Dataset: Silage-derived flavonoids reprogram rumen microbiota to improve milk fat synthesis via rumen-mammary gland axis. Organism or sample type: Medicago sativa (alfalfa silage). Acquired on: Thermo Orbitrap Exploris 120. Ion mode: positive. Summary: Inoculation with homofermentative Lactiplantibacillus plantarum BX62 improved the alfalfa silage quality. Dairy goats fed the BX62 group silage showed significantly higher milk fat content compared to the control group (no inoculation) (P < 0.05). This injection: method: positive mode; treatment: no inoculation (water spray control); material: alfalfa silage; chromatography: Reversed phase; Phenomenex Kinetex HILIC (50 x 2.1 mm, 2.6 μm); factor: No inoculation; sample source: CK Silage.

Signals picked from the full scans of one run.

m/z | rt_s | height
304.1505 | 42 | 3.1e6
360.2383 | 42 | 1.7e6
179.1103 | 42 | 1.7e6
332.1818 | 42 | 1.4e6
89.1072 | 42 | 7.8e6
134.0448 | 42 | 5.4e6
200.0595 | 42 | 1.9e6
150.0495 | 42 | 1.2e6
242.1001 | 42 | 4.4e6
135.0840 | 42 | 2.6e6
222.1126 | 43 | 3.2e6
293.1134 | 43 | 1.5e6
263.1391 | 44 | 5.4e6
106.5151 | 44 | 1.8e6
127.0285 | 44 | 1.4e6
171.0627 | 45 | 3.4e6
115.5204 | 45 | 2.3e6
281.0995 | 45 | 1.9e6
212.0231 | 45 | 1.2e6
265.1548 | 45 | 3.7e6
131.0703 | 45 | 2.8e6
281.1135 | 46 | 1.7e6
115.0390 | 46 | 5.1e6
155.0315 | 46 | 2.8e6
227.9955 | 46 | 2.2e6
192.0692 | 47 | 3.6e6
214.0509 | 47 | 2.8e6
217.0385 | 47 | 1.8e6
190.1074 | 47 | 1.6e6
212.0894 | 47 | 1.4e6
114.0913 | 47 | 3.0e6
160.0968 | 48 | 8.6e6
182.0787 | 48 | 6.5e6
101.0596 | 48 | 5.5e6
142.0863 | 48 | 2.5e6
245.1860 | 49 | 5.2e6
80.0494 | 50 | 6.9e6
456.2134 | 50 | 1.4e6
250.0745 | 50 | 1.2e6
239.1489 | 50 | 3.7e6
307.0927 | 50 | 1.8e6
199.0576 | 50 | 1.4e6
218.1023 | 50 | 9.9e6
240.0843 | 50 | 9.4e6
261.1310 | 50 | 8.7e6
200.0919 | 50 | 2.3e6
256.0583 | 50 | 1.8e6
149.0415 | 51 | 1.4e6
376.1868 | 51 | 7.7e6
422.1923 | 52 | 5.2e6
377.1905 | 52 | 1.9e6
102.0913 | 53 | 8.0e6
261.1445 | 53 | 9.1e6
121.0647 | 54 | 6.0e6
139.0729 | 54 | 2.6e6
81.0698 | 54 | 2.3e6
112.0869 | 55 | 4.7e6
205.0868 | 55 | 3.9e6
231.1603 | 55 | 1.4e6
102.0912 | 55 | 6.4e6
105.0698 | 56 | 5.8e6
81.5205 | 57 | 9.9e6
103.1229 | 57 | 9.9e6
243.0529 | 57 | 5.7e6
206.0946 | 57 | 3.8e6
205.1071 | 57 | 3.4e6
251.1366 | 58 | 7.4e6
188.0792 | 58 | 5.8e6
104.1069 | 58 | 4.3e6
207.1034 | 58 | 3.4e6
130.0648 | 58 | 3.4e6
109.0283 | 58 | 3.1e6
81.5205 | 58 | 8.5e6
188.0814 | 58 | 7.0e6
319.0376 | 58 | 3.9e6
205.1096 | 58 | 3.8e6
303.0652 | 58 | 2.9e6
252.1464 | 58 | 1.7e6
144.0807 | 59 | 5.2e6
90.0548 | 59 | 3.7e6
118.0862 | 59 | 8.1e6
122.0963 | 59 | 4.5e6
159.0916 | 59 | 2.9e6
132.0806 | 59 | 1.6e6
447.1339 | 59 | 1.3e6
102.0912 | 60 | 8.4e6
249.0609 | 60 | 2.3e6
463.1065 | 60 | 1.7e6
189.0687 | 60 | 3.6e6
143.0726 | 60 | 2.2e6
431.1696 | 60 | 1.6e6
667.1962 | 60 | 1.5e6
262.1187 | 60 | 1.4e6
118.0650 | 60 | 1.4e6
221.0919 | 61 | 2.3e6
103.1228 | 61 | 8.9e6
295.1652 | 61 | 1.8e6
188.0528 | 62 | 1.7e6
295.1287 | 63 | 6.0e6
533.1767 | 63 | 3.2e6
